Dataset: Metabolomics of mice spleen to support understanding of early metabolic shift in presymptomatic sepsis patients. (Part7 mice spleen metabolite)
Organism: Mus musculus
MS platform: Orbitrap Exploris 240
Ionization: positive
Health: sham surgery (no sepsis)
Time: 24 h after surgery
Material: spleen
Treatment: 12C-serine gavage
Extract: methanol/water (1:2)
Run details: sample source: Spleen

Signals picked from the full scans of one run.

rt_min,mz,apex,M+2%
5.06,310.176,7.1e5,-
5.06,575.125,6.7e5,-
5.06,638.410,5.5e5,-
5.06,369.013,5.2e5,-
5.06,138.043,4.4e5,-
5.06,388.256,3.4e5,-
5.06,460.288,3.3e5,-
5.08,319.708,2.2e6,-
5.08,217.118,1.2e6,-
5.08,587.351,1.1e6,-
5.08,258.145,9.6e5,-
5.08,417.246,8.4e5,-
5.08,544.382,4.4e5,-
5.08,492.334,4.3e5,-
5.08,359.193,3.9e5,-
5.09,201.123,2.1e6,-
5.09,427.266,1.8e6,-
5.09,274.176,1.4e6,-
5.09,345.225,1.2e6,-
5.09,307.122,6.1e5,-
5.09,391.719,5.0e5,-
5.09,272.694,5.0e5,-
5.09,391.903,4.4e5,-
5.09,501.266,3.2e5,-
5.10,314.091,2.5e6,-
5.10,630.998,1.5e6,-
5.10,402.271,1.4e6,-
5.10,627.175,9.3e5,-
5.10,223.118,9.1e5,-
5.10,437.772,6.2e5,-
5.10,245.100,4.2e5,-
5.10,199.144,3.6e5,-
5.11,269.113,1.3e6,-
5.11,86.096,1.1e6,-
5.11,359.265,1.1e6,-
5.11,446.236,5.4e5,-
5.11,303.166,5.4e5,-
5.11,529.273,4.5e5,-
5.11,374.240,3.4e5,-
5.11,661.106,3.0e5,-
5.12,306.081,2.2e6,-
5.12,488.235,1.8e6,-
5.12,326.182,7.3e5,-
5.12,435.740,6.4e5,-
5.12,276.138,4.9e5,-
5.12,418.230,4.6e5,-
5.12,322.055,4.4e5,-
5.12,331.198,4.1e5,-
5.12,494.298,3.2e5,-
5.12,420.230,3.0e5,-
5.13,332.182,1.7e6,-
5.13,361.245,1.1e6,-
5.13,596.268,7.4e5,-
5.13,271.075,4.9e5,-
5.13,556.236,4.9e5,-
5.13,508.288,4.3e5,-
5.13,471.220,3.2e5,-
5.14,484.954,1.3e6,-
5.14,225.121,1.0e6,-
5.14,507.979,6.1e5,-
5.14,732.954,5.9e5,-
5.14,207.080,5.7e5,-
5.14,546.806,5.2e5,-
5.14,617.974,5.0e5,-
5.14,618.174,4.2e5,-
5.14,772.215,4.1e5,-
5.14,401.214,3.8e5,-
5.14,342.166,3.8e5,-
5.14,726.927,3.3e5,-
5.14,429.247,3.1e5,-
5.14,617.773,3.0e5,-
5.15,151.096,2.5e6,-
5.15,387.271,2.1e6,-
5.15,488.972,1.5e6,-
5.15,268.127,9.1e5,-
5.15,444.779,8.9e5,-
5.15,89.060,8.2e5,-
5.15,239.103,7.0e5,-
5.15,147.076,6.3e5,-
5.15,229.118,5.1e5,-
5.15,528.799,4.4e5,-
5.15,600.520,4.0e5,-
5.15,352.868,3.7e5,-
5.15,720.422,3.3e5,-
5.15,485.236,3.2e5,-
5.15,720.222,3.0e5,-
5.15,173.078,3.0e5,-
5.16,241.118,9.9e5,-
5.16,296.124,9.8e5,-
5.16,258.145,8.5e5,-
5.16,240.134,7.3e5,-
5.16,451.925,3.6e5,-
5.16,245.113,3.3e5,-
5.16,261.144,3.3e5,-
5.16,368.229,2.9e5,-
5.16,258.174,2.9e5,-
5.18,666.385,9.7e5,-
5.18,259.129,8.0e5,-
5.18,444.593,5.3e5,-
5.18,498.231,4.3e5,-
